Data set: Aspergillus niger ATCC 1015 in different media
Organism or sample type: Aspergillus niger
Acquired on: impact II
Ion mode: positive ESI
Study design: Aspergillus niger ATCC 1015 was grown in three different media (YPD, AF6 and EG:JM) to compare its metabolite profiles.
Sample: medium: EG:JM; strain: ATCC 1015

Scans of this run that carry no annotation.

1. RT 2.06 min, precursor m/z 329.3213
171.109 100
120.076 70
143.113 52
182.093 22
172.108 21
212.089 16
121.079 14
213.072 13
241.152 13
136.071 13
167.096 12
199.104 12
153.098 12
231.059 11
165.050 11
236.123 10
169.128 10
199.119 10

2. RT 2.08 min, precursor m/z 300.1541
141.097 100
169.093 88
211.104 54
130.060 52
211.083 50
170.056 31
169.072 25
195.086 19
214.046 19
239.078 17
283.105 15
197.125 14
170.094 14
167.056 13
240.082 13
197.069 12
185.067 12
144.096 10

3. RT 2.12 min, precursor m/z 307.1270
156.075 100
170.054 54
182.055 42
168.077 40
164.869 38
144.075 36
184.070 35
202.083 34
180.075 32
160.072 25
212.068 25
128.101 24
171.059 24
230.079 21
188.065 19
210.050 19
158.092 17
129.063 17

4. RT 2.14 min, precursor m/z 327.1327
136.071 100
296.206 21
254.116 21
251.184 19
181.140 18
181.056 17
279.091 12
221.089 12
137.074 11
146.055 10
199.067 9
225.089 9
119.044 7
201.042 7
256.128 6
279.180 6
114.037 5
193.093 5

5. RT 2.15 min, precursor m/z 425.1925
389.171 100
305.148 95
232.115 87
263.137 65
214.103 37
208.093 35
166.082 34
292.116 34
310.128 29
390.175 25
213.120 24
196.093 21
264.120 20
112.070 17
259.142 16
306.151 15
425.193 13
224.088 13

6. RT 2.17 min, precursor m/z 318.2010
170.056 100
159.108 30
188.065 19
171.059 12
142.060 11
142.081 10
178.083 8
263.068 7
160.111 7
144.075 5
256.262 5
146.055 5
215.081 5
159.087 5
196.072 5
148.053 5
168.061 5
128.099 5

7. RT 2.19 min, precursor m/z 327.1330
136.070 100
254.115 16
279.092 15
251.184 14
221.088 13
193.093 13
137.074 12
119.045 10
296.207 9
114.037 9
181.139 9
146.055 9
255.119 8
164.088 8
176.066 7
107.044 7
241.060 7
164.066 7

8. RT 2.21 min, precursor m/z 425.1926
389.172 100
232.115 78
305.149 64
263.137 62
292.116 35
166.081 33
214.104 31
208.093 30
213.120 20
310.128 20
390.175 18
196.093 17
225.120 16
258.095 14
425.191 13
112.070 13
264.120 13
306.150 12

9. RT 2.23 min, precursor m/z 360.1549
158.092 100
185.051 28
168.076 22
185.103 17
196.072 13
170.091 10
159.093 10
170.055 10
157.056 8
143.068 8
130.044 7
144.075 7
156.076 7
139.045 6
169.079 5

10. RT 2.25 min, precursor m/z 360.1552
158.092 100
168.076 23
185.051 20
185.103 14
196.072 11
170.092 11
159.093 10
144.075 10
143.068 7
130.045 6
157.057 6
167.040 5
130.060 5
170.055 4
184.071 4

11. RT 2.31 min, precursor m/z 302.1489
158.091 100
259.142 59
168.076 27
211.083 26
213.135 25
143.068 16
170.091 16
146.092 14
185.103 14
144.075 12
239.079 12
159.093 11
141.098 10
283.108 9
260.144 8
195.088 7
196.070 6
144.097 6

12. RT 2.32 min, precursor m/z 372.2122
169.165 100
197.161 45
225.157 21
170.169 20
160.054 18
198.164 10
166.092 9
185.957 9
217.094 7
183.054 7
182.078 7
181.128 6
183.087 6
130.080 6
140.063 6
225.120 6
209.979 6
145.079 5

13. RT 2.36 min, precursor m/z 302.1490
158.092 100
211.082 54
259.142 33
168.077 28
239.079 23
143.068 21
159.093 18
283.107 17
167.056 14
196.071 14
156.076 14
170.090 12
184.071 12
235.083 11
144.074 10
185.103 10
169.080 9
212.086 9

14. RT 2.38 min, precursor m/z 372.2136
169.166 100
160.056 27
197.162 25
184.039 16
197.124 15
201.095 14
198.167 12
152.917 12
183.110 12
259.125 12
213.119 11
215.079 11
196.056 10
186.962 10
153.062 10
201.934 10
120.074 9
181.091 9

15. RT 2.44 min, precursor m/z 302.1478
211.082 100
188.066 40
158.092 37
239.078 33
167.056 25
213.133 23
283.105 22
259.142 17
169.072 17
146.054 16
207.086 16
144.098 15
265.094 13
222.075 12
299.102 12
212.085 11
141.098 11
185.067 11

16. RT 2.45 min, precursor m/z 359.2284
227.063 100
226.115 45
209.052 34
189.118 13
228.065 12
247.127 12
340.149 11
213.157 10
132.096 10
312.152 10
215.136 9
201.119 9
197.160 9
229.115 8
211.140 8
211.104 8
158.090 7
185.161 7

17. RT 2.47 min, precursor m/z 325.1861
166.093 100
325.186 15
167.096 11
279.180 8
138.097 8
212.099 4

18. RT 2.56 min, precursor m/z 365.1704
172.092 100
178.082 44
192.098 39
166.082 31
160.072 27
283.020 24
263.136 22
181.092 22
208.093 18
162.086 14
301.031 14
305.148 13
222.111 12
268.117 12
142.080 11
136.071 11
150.088 10
112.070 10

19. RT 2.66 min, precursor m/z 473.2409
231.110 100
214.083 46
158.092 38
188.066 19
232.113 14
215.086 6
159.095 5

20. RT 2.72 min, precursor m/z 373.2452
143.113 100
203.136 16
171.108 15
158.091 12
284.195 7
192.098 6
156.076 5
157.085 5
214.082 5
239.021 5
295.195 5
197.085 4
266.182 4
178.082 4

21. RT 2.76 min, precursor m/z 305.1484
162.087 100
208.093 84
112.070 40
144.076 37
259.142 22
146.091 15
213.135 12
163.090 12
209.096 11
134.091 11
180.096 11
130.060 8
158.090 7
113.073 7
211.083 6
260.145 5
120.076 5
242.125 5

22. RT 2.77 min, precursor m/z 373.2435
143.113 100
188.066 48
227.135 32
209.124 22
171.108 22
170.055 16
159.087 16
194.077 14
212.088 14
145.054 11
181.129 11
199.139 11
158.094 11
203.134 11
189.072 10
130.060 10
197.124 10
178.086 9

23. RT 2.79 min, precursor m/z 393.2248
149.018 100
216.120 26
174.107 26
128.101 24
309.178 23
231.167 20
114.086 19
309.150 18
273.178 18
181.130 17
311.164 17
351.234 17
327.160 16
188.065 15
220.092 13
258.132 12
150.021 12
132.096 12

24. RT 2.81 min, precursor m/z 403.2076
323.196 100
244.115 67
230.136 54
164.102 33
251.136 28
403.208 28
319.164 27
195.145 24
241.152 23
212.125 23
226.104 21
208.093 21
196.129 19
277.189 18
353.207 18
367.185 16
210.109 14
272.112 13

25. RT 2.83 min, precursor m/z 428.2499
264.121 100
201.119 91
341.150 74
188.066 57
265.126 44
389.171 42
247.998 37
343.163 30
282.132 26
229.116 21
246.111 20
169.996 19
203.135 19
213.116 18
264.956 17
263.135 16
292.117 16
228.098 15

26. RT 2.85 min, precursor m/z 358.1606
209.052 100
180.109 36
158.092 34
167.040 34
217.129 24
226.116 24
201.118 21
181.055 21
227.064 17
130.060 14
247.996 13
196.105 12
212.123 12
223.996 12
157.055 11
323.169 11
139.046 10
169.071 10

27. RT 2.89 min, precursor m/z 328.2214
183.145 100
218.077 53
136.070 26
166.092 21
175.082 20
197.067 15
235.951 15
158.056 15
203.067 14
201.043 14
231.058 14
280.094 13
179.076 12
186.050 11
182.879 11
184.089 10
165.050 10
167.114 9

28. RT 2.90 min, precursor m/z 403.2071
323.196 100
230.136 63
244.114 34
212.124 29
164.102 26
196.128 21
195.145 18
128.102 16
192.098 16
210.108 14
353.205 14
277.191 13
241.152 13
251.137 11
227.174 11
199.177 11
208.092 11
226.103 10

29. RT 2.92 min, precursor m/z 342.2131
214.151 100
283.164 81
172.129 78
227.099 75
342.214 63
167.149 60
181.093 47
158.088 32
195.145 26
206.088 26
169.071 24
209.088 23
252.095 22
308.160 20
251.112 17
286.150 16
168.153 14
200.125 13

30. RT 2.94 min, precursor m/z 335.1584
142.081 100
192.098 63
152.065 32
238.105 26
208.094 19
167.150 15
162.087 13
144.096 11
169.071 11
220.093 10
130.059 10
143.084 9
193.102 8
317.149 8
156.076 6
239.108 5
259.142 5
175.083 5

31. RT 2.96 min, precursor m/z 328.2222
136.070 100
183.145 82
183.107 76
218.078 73
169.072 60
162.050 44
200.066 39
175.080 27
285.160 22
200.102 22
165.050 22
185.053 22
203.067 21
231.057 19
212.087 18
148.072 17
172.857 17
182.082 17

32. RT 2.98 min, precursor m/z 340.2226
167.150 100
169.072 87
172.129 62
283.164 54
214.152 52
181.093 47
227.100 38
209.088 31
158.088 30
195.145 24
200.124 24
252.096 23
308.160 21
284.167 18
286.150 16
168.153 14
251.110 11
116.065 10

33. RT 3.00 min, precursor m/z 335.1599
142.081 100
192.097 92
169.071 89
164.066 74
238.104 43
152.066 33
193.102 22
195.144 21
167.151 21
170.075 21
220.094 12
209.097 12
144.096 12
208.091 11
174.084 11
165.069 10
160.071 9
259.141 9

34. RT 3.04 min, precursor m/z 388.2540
149.019 100
133.081 58
216.085 46
311.167 45
309.154 30
220.094 21
268.080 21
247.107 21
231.133 20
300.109 19
240.083 19
193.093 18
181.095 18
171.088 18
173.126 18
207.028 18
307.134 17
217.131 17

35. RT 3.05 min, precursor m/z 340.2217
169.072 100
181.093 41
167.149 40
164.067 30
172.129 26
283.164 25
243.170 23
170.073 20
116.065 19
195.146 18
209.088 18
206.088 17
191.079 17
214.152 17
157.129 15
231.132 14
127.089 13
223.140 12

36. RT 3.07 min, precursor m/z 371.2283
227.125 100
217.114 69
211.176 54
239.099 42
371.228 41
253.996 41
358.160 38
312.154 32
213.120 32
303.849 30
245.110 30
201.859 28
255.132 28
177.107 26
239.173 26
129.049 25
165.084 25
277.012 23

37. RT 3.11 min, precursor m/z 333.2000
229.134 100
273.180 95
257.131 73
201.137 66
188.067 61
231.168 46
330.093 42
319.164 31
305.149 29
333.201 25
205.095 25
274.182 25
317.148 22
331.126 21
164.064 21
174.107 18
171.146 18
317.112 18

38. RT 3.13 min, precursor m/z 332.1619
273.180 100
330.091 95
229.133 62
188.066 47
171.144 44
201.138 39
257.131 38
199.141 29
231.168 26
136.071 25
201.952 25
201.118 22
305.149 21
319.166 20
205.094 19
185.125 18
164.067 18
234.129 18

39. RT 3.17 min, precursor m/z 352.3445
277.163 100
331.129 62
323.174 54
170.056 49
156.077 47
143.121 42
229.093 41
169.073 38
229.986 37
267.074 36
146.055 33
208.043 33
198.087 33
164.066 31
183.088 29
270.110 28
136.070 26
227.201 26

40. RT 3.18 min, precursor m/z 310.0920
246.073 100
218.077 85
247.998 41
264.085 40
254.865 24
200.065 23
208.105 20
182.076 19
136.071 19
292.081 16
228.061 16
247.077 15
273.029 14
165.051 13
274.070 13
188.067 13
264.957 12
277.214 11

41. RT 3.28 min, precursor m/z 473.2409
231.110 100
214.083 46
158.092 41
188.066 18
232.113 13
215.086 6
159.095 5

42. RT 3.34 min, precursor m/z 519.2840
277.153 100
243.131 76
197.125 48
278.156 21
249.157 15
132.097 14
244.133 10
136.070 7
198.128 5
171.108 5

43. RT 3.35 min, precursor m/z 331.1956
155.149 100
173.125 49
198.071 36
254.137 35
240.096 34
185.051 34
183.145 33
152.067 32
185.161 31
213.071 29
243.130 29
231.177 28
170.058 28
172.130 28
212.100 27
160.044 26
214.152 25
231.060 25

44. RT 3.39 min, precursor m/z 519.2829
277.153 100
243.131 62
197.125 50
249.156 22
278.155 22
136.070 13
244.133 7
132.097 7

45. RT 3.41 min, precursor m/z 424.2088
136.070 100
277.152 55
249.157 44
243.131 22
197.125 21
337.175 16
261.141 15
132.096 14
265.119 13
198.109 12
202.082 12
278.155 12
339.200 11
349.084 11
331.073 10
170.100 9
213.121 9
214.103 9

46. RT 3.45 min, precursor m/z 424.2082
136.070 100
243.131 49
277.152 37
197.124 30
265.116 23
337.176 21
249.158 15
211.141 14
202.082 12
261.143 10
349.080 10
339.198 9
385.200 8
132.096 7
243.108 7
164.066 7
133.044 7
331.074 7

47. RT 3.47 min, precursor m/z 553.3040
277.153 100
245.111 36
278.157 28
249.156 23
213.119 17
310.174 16
136.070 15
295.163 12
211.140 10
283.142 8
336.014 8
250.162 6
275.136 6
225.039 6
367.044 5
244.062 5
296.040 5
337.098 5

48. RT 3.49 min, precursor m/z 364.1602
244.079 100
290.087 31
211.140 26
253.997 24
216.082 17
152.067 17
217.131 16
160.071 15
210.005 14
264.053 13
188.067 13
264.090 13
245.082 13
125.019 12
184.946 12
232.072 12
266.031 12
199.085 12

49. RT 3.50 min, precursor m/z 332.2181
173.124 100
128.102 11
330.123 11
174.127 10
169.128 6
172.856 5
227.152 4

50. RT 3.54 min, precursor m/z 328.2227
173.124 100
169.129 89
138.097 62
191.078 55
325.186 53
166.093 42
279.180 40
227.150 28
249.089 23
229.151 22
213.071 21
200.068 20
192.079 19
181.097 17
218.076 17
297.190 17
152.031 16
212.099 16

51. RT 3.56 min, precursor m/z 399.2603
157.128 100
211.141 65
244.115 50
185.124 49
241.152 28
253.995 26
116.065 25
213.120 23
226.104 23
251.137 23
381.214 23
337.180 20
264.051 19
272.112 17
319.165 15
283.071 14
273.155 14
183.144 14

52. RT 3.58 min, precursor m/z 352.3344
331.128 100
267.078 44
254.080 39
285.121 35
211.140 34
332.132 32
208.072 30
195.088 29
211.012 24
171.086 24
244.080 19
236.068 18
170.057 17
169.072 16
230.115 13
212.104 13
180.077 12
209.075 12

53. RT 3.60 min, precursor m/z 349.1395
331.129 100
195.088 40
285.122 37
208.072 35
254.079 31
332.132 25
215.079 17
210.088 16
212.103 14
169.071 12
173.124 12
180.077 11
243.074 11
267.078 11
211.013 10
257.092 10
207.088 10
199.083 9

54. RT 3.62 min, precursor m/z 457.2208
178.082 100
211.141 49
213.121 36
337.176 35
283.072 27
136.070 26
284.075 18
210.019 15
179.085 14
289.117 13
291.165 12
403.188 12
295.162 12
258.132 12
280.115 11
202.083 11
223.105 11
372.109 10

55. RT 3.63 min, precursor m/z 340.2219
153.134 100
181.130 30
189.977 14
209.125 12
154.136 11
179.981 9
243.167 7
144.097 6
161.972 6
211.140 6
169.166 5
187.950 5
166.091 4
197.124 4
241.939 4
167.149 4
319.050 4
258.031 4

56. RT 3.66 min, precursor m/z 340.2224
153.134 100
181.129 73
243.168 17
154.138 11
209.124 10
169.165 8
144.098 7
189.979 6
182.133 5
179.983 5
243.966 5
187.952 5
161.971 4
172.129 4
237.066 4

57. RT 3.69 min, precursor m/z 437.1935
211.141 100
213.120 99
244.115 52
275.137 23
253.996 20
353.150 16
437.190 13
283.074 13
186.119 12
264.052 12
199.176 11
233.160 11
208.092 11
200.137 11
261.160 11
285.120 10
264.026 9
265.045 9

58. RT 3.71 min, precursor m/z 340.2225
153.134 100
181.130 40
243.167 12
154.137 11
144.097 7
187.952 7
301.038 7
258.031 7
155.102 6
319.048 5
249.088 4
172.128 4
182.133 4

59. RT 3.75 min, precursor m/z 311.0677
164.053 100
164.868 81
209.126 81
192.045 75
198.064 67
149.029 64
212.011 62
242.113 52
131.067 50
256.258 50
153.021 48
166.998 47
144.077 46
191.076 45
271.122 44
251.149 44
182.023 41
152.067 39

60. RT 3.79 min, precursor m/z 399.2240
183.109 100
232.002 95
244.116 90
178.082 90
211.142 68
208.093 59
226.105 55
283.070 52
204.009 49
136.070 48
241.153 47
195.146 47
251.136 43
224.088 41
231.166 36
253.995 35
367.188 29
319.166 27

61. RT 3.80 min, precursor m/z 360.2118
239.136 100
156.077 79
168.076 49
183.087 49
184.070 32
215.135 31
212.957 27
170.114 25
267.130 25
144.096 25
164.010 22
200.126 22
169.130 21
201.097 21
229.093 21
157.074 21
247.127 20
221.125 20

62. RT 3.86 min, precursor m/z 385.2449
194.114 100
301.037 67
192.097 50
170.054 44
211.140 43
176.102 40
171.109 39
164.102 34
263.175 34
198.073 33
144.075 31
197.125 27
246.118 27
319.049 26
199.083 26
266.123 25
132.076 25
371.178 25

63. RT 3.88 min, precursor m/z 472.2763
214.104 100
186.108 85
262.027 75
261.130 73
197.124 69
133.081 68
177.109 68
155.065 61
215.135 57
243.129 53
226.080 51
263.030 47
231.167 45
265.115 43
305.160 42
211.141 41
232.115 40
266.126 40

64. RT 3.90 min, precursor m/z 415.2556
211.140 100
300.203 41
159.109 38
173.124 36
187.104 29
413.287 21
193.131 16
253.164 15
201.119 15
221.127 15
267.133 11
116.066 11
253.996 11
197.126 10
227.066 10
301.206 9
160.111 9
311.064 9

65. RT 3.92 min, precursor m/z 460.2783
231.167 100
211.140 83
216.094 35
307.139 33
229.095 32
178.083 30
188.099 27
244.104 27
253.151 26
198.083 25
213.119 20
270.141 19
156.078 18
199.176 17
241.095 15
221.125 15
311.170 15
285.123 14

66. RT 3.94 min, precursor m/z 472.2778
211.141 100
262.029 95
231.167 93
300.132 87
206.065 73
155.066 69
282.124 56
188.067 54
455.251 54
133.080 49
243.129 49
215.137 45
264.024 45
226.051 44
197.124 44
440.180 44
311.114 42
175.091 41

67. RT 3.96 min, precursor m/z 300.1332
211.083 100
144.097 34
239.079 33
283.106 29
167.056 27
265.095 19
169.071 17
235.084 16
195.051 16
247.084 15
185.066 14
157.071 13
219.090 13
222.076 12
284.110 11
236.091 10
212.086 9
223.083 8

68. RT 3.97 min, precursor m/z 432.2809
133.081 100
177.107 40
238.117 29
211.140 16
244.114 14
311.166 14
213.121 13
271.121 12
215.136 10
414.185 10
413.180 10
211.104 10
249.122 10
237.120 9
184.056 9
131.066 8
160.091 8
164.074 7

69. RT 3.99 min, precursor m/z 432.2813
133.080 100
238.116 43
177.108 40
213.119 18
167.149 17
211.141 14
197.126 13
262.027 12
220.106 12
226.104 11
413.182 11
198.052 11
178.111 11
164.079 10
134.081 10
207.109 10
186.108 9
308.031 9

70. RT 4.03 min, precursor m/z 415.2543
172.067 100
211.140 89
226.115 85
127.045 84
144.071 81
355.186 78
143.113 69
159.108 63
268.128 57
401.190 53
191.078 44
240.131 44
224.107 44
149.018 43
309.177 43
132.097 41
259.077 40
319.168 36

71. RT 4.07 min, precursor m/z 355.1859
212.125 100
116.066 80
194.114 47
211.140 47
309.179 32
295.163 31
180.098 20
225.120 19
188.067 19
205.093 18
229.153 18
159.087 17
183.088 17
181.096 16
193.129 16
187.083 15
201.099 14
216.111 13

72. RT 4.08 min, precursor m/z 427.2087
166.083 100
216.120 97
208.093 77
261.159 77
114.086 74
136.070 68
307.165 59
211.141 55
198.110 54
239.134 40
285.123 40
156.075 39
238.117 37
343.164 37
226.051 36
229.096 35
427.213 35
247.056 35

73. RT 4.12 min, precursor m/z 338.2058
167.149 100
183.145 52
128.066 35
195.146 34
249.089 30
301.038 26
187.952 24
209.104 22
180.108 21
267.098 20
128.102 19
211.139 16
155.101 15
313.106 15
243.966 13
168.076 13
223.141 13
179.064 12

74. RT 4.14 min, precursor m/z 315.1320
182.075 100
158.113 76
181.072 48
180.077 28
183.079 27
283.107 24
239.079 20
211.084 18
268.129 16
311.120 16
256.261 15
185.067 14
167.056 14
159.115 13
247.084 13
158.055 12
271.152 12
281.106 12
